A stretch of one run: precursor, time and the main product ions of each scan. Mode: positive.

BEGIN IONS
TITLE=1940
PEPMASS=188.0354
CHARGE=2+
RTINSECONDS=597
55.055 26
59.050 5
70.066 29
77.304 2
77.407 2
80.778 2
83.050 5
84.512 2
87.045 2
88.076 8
88.462 2
96.006 8
96.224 2
101.060 12
124.037 50
124.076 2
126.091 4
142.086 4
143.014 2
170.118 13
188.035 100
END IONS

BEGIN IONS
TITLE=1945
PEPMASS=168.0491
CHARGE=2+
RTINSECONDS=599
56.050 33
74.024 100
74.060 2
75.027 5
76.029 9
77.023 23
102.055 18
138.054 2
151.022 17
168.049 26
END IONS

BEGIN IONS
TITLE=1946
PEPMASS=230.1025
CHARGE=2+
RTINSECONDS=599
55.055 4
68.050 6
70.066 5
82.066 5
84.045 12
94.066 4
100.076 18
110.097 11
112.076 3
114.055 6
138.091 29
166.086 23
168.066 2
184.097 100
194.081 3
212.092 79
END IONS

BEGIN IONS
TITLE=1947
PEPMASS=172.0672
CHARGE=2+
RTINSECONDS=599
60.057 38
77.028 100
78.037 28
107.066 18
126.092 17
154.043 21
154.086 4
172.067 35
END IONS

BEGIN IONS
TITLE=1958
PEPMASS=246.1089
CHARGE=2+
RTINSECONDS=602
55.055 9
56.050 3
56.059 1
59.050 2
70.066 1
71.061 2
72.082 1
76.685 1
80.131 1
82.066 4
83.050 1
83.775 1
83.814 1
84.081 1
86.061 2
87.044 3
87.056 2
90.056 6
100.076 5
101.060 4
101.079 1
104.071 2
118.087 2
118.470 1
128.071 2
132.077 9
140.082 2
146.081 2
184.072 1
186.088 6
200.091 1
200.128 3
210.076 1
228.096 4
228.124 4
246.108 100
END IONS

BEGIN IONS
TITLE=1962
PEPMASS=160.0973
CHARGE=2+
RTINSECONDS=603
55.055 95
58.066 7
59.050 23
60.082 90
83.050 23
96.082 3
101.060 100
160.100 18
END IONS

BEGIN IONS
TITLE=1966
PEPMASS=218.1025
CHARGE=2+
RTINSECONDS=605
55.055 17
56.050 8
69.034 8
70.690 3
74.132 3
77.325 4
77.389 3
77.395 3
80.871 4
82.066 13
83.050 8
84.081 48
84.587 6
84.640 3
86.061 4
86.358 3
87.045 8
88.566 3
88.602 3
90.056 3
92.833 3
100.076 42
101.060 9
112.076 71
121.774 3
126.092 14
130.086 15
140.071 30
154.086 63
158.081 100
172.097 21
176.092 47
182.081 59
200.091 33
200.126 3
218.102 25
END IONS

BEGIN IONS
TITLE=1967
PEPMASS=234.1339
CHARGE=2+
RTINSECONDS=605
55.055 10
56.050 1
59.050 2
60.045 1
70.066 4
71.050 10
80.431 1
82.066 1
83.050 1
83.964 1
84.163 1
88.076 1
90.055 1
92.152 1
100.076 13
101.060 7
118.087 5
121.770 1
132.111 1
134.081 4
144.993 2
152.071 1
154.085 1
170.118 1
174.113 2
180.065 1
182.058 1
188.092 1
188.128 11
198.077 1
198.113 3
216.087 1
216.124 6
217.107 1
218.391 1
234.134 100
END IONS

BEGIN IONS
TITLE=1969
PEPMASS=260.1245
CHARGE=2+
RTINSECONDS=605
55.055 2
60.056 1
70.066 1
82.066 1
83.050 1
84.045 1
84.081 5
86.061 3
87.045 4
90.056 2
101.060 1
114.067 1
122.060 2
129.103 1
132.077 4
146.093 3
178.123 1
196.098 1
200.104 2
212.092 1
214.108 4
242.106 2
260.124 100
END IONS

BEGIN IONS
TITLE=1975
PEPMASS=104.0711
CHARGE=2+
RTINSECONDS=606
58.066 100
104.071 2
END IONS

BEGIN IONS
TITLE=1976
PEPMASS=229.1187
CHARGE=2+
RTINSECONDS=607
55.055 7
56.050 2
59.050 1
70.066 3
82.066 4
83.050 1
83.061 10
84.003 1
84.045 4
84.068 1
84.120 1
87.895 1
88.022 1
101.060 2
112.087 2
165.102 2
183.113 8
188.035 2
211.108 4
212.057 1
229.118 100
END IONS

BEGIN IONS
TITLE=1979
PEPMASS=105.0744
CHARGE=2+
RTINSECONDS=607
58.066 36
59.069 100
105.075 2
END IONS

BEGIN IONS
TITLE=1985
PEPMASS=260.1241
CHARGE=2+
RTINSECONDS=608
55.055 2
56.050 1
60.057 1
69.034 1
82.066 1
83.050 1
84.081 2
86.061 5
87.045 5
90.056 1
101.060 1
104.071 1
111.056 1
114.067 1
122.060 1
132.077 2
146.092 3
178.123 1
200.103 3
212.104 1
214.108 2
242.112 2
260.124 100
END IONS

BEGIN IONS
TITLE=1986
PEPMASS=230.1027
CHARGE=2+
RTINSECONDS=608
55.055 6
56.051 3
68.051 8
70.066 6
77.940 2
82.066 6
83.061 3
84.045 11
87.045 2
94.066 3
100.076 16
107.875 3
110.097 7
112.076 2
114.056 7
114.067 8
127.039 2
138.091 23
152.938 2
166.086 25
184.097 100
194.081 3
212.092 82
END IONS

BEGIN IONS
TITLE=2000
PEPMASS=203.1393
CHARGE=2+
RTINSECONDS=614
57.034 5
84.081 100
97.029 4
101.108 4
129.102 65
130.086 22
140.107 10
147.113 19
167.118 8
185.129 10
186.112 7
203.139 69
END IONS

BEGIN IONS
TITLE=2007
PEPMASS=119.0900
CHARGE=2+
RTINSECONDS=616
69.034 6
70.038 20
73.085 10
77.404 2
80.887 3
83.069 6
84.542 2
84.604 2
84.630 2
87.045 34
88.048 100
88.583 2
101.080 55
119.090 41
121.774 2
END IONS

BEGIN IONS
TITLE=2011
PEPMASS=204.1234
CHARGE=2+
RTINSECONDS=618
55.055 7
56.050 3
57.034 4
58.066 1
59.050 2
68.050 3
84.045 26
84.081 6
85.085 3
86.061 2
101.060 5
102.056 8
104.071 4
112.076 2
114.067 8
130.050 43
130.106 2
140.070 2
142.086 2
144.066 2
148.061 16
158.081 8
168.102 1
186.076 3
186.113 6
204.123 100
END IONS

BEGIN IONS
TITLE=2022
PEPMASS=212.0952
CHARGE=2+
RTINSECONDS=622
58.066 6
59.050 1
72.082 4
84.081 1
88.076 2
90.092 3
123.011 3
148.076 1
166.086 1
168.069 1
194.081 1
212.095 100
END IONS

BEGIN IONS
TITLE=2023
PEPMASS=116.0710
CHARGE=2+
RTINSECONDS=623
70.066 100
116.071 29
END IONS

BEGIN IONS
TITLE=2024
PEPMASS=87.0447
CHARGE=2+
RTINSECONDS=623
58.303 2
64.415 2
73.850 2
80.044 2
87.045 100
91.769 2
101.091 2
END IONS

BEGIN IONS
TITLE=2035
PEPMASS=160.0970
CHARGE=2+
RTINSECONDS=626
55.055 4
59.050 1
60.082 3
68.050 6
69.034 1
70.066 2
79.055 4
80.050 1
81.034 1
83.050 2
95.050 2
96.045 2
96.081 2
97.065 1
98.061 7
101.060 4
107.049 1
116.071 2
124.076 3
125.060 2
142.086 27
160.097 100
END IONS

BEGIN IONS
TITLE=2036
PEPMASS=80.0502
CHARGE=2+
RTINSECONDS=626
53.039 1
80.050 100
END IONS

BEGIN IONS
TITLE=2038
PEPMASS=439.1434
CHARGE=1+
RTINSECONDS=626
439.142 100
END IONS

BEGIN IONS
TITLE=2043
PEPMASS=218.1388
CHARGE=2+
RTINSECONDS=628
55.055 13
56.050 2
59.050 3
70.066 1
82.066 1
83.050 2
84.081 4
86.061 1
100.076 7
101.060 11
110.097 1
112.076 2
118.087 5
138.091 2
154.086 1
154.123 2
158.081 2
172.097 2
182.081 2
182.118 8
200.092 3
218.139 100
END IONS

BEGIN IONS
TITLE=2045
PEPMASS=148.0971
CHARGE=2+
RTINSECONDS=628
58.931 2
62.061 13
67.055 2
69.034 10
70.066 8
74.007 3
74.084 2
77.282 2
77.286 2
77.303 2
77.336 2
77.363 2
77.378 2
77.391 2
80.747 2
82.066 3
84.081 11
84.431 2
84.467 2
84.521 3
84.528 2
85.066 2
86.357 3
87.045 59
88.499 2
88.526 2
99.742 2
100.076 2
102.055 2
112.076 49
121.777 2
130.086 23
131.482 3
148.097 100
153.357 3
153.372 2
END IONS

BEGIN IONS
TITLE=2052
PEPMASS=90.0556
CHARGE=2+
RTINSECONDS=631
54.123 8
58.933 9
70.694 11
72.081 100
73.598 8
76.753 10
76.782 9
76.788 8
76.847 10
80.231 11
83.877 10
83.904 8
83.924 8
83.941 9
83.969 11
84.156 8
87.865 12
90.056 79
92.156 9
92.163 11
96.220 10
107.875 10
END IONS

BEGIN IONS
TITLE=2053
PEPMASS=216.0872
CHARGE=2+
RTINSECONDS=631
68.050 3
70.066 33
74.009 2
77.263 2
77.286 2
77.291 2
77.337 2
77.938 2
80.733 2
84.045 2
84.463 2
86.061 7
96.218 2
98.061 6
101.024 5
114.055 4
114.067 8
116.071 8
124.076 16
131.421 2
152.070 11
153.286 3
170.081 48
180.064 2
181.111 2
198.076 100
216.085 14
END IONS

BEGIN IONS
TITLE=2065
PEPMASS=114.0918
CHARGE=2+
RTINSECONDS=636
50.268 1
64.410 1
68.050 1
69.071 5
70.066 42
70.897 1
70.923 1
70.986 1
72.082 1
74.068 1
74.589 1
77.192 1
77.196 1
77.239 1
77.397 1
77.437 1
79.055 7
80.658 1
80.663 1
80.709 1
84.340 1
84.368 2
84.397 1
84.402 1
84.642 1
86.097 2
88.335 1
92.588 1
92.594 1
96.081 4
97.065 2
101.931 1
114.092 100
119.395 1
121.778 1
132.612 1
END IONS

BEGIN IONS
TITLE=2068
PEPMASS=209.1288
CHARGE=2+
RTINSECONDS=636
55.055 15
59.050 4
65.039 2
83.050 3
92.050 3
101.060 16
109.076 44
110.060 23
209.129 100
END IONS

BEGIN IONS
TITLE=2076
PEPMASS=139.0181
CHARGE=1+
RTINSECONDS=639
56.966 100
70.961 16
74.012 19
77.264 19
77.288 27
77.304 25
77.309 25
79.322 21
80.856 19
84.405 20
84.491 29
84.542 21
84.575 20
86.364 22
88.467 22
92.703 21
96.224 22
113.282 20
121.785 19
END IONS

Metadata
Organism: Homo sapiens
Acquired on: Thermo Q Exactive HF hybrid Orbitrap
Clinical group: peanut allergic
Material: feces
Sample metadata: allergic infant: Allergic 8 yrs; chromatography: HILIC; SeQuant ZIC-pHILIC (150 x 2.1 mm,5um)
Project: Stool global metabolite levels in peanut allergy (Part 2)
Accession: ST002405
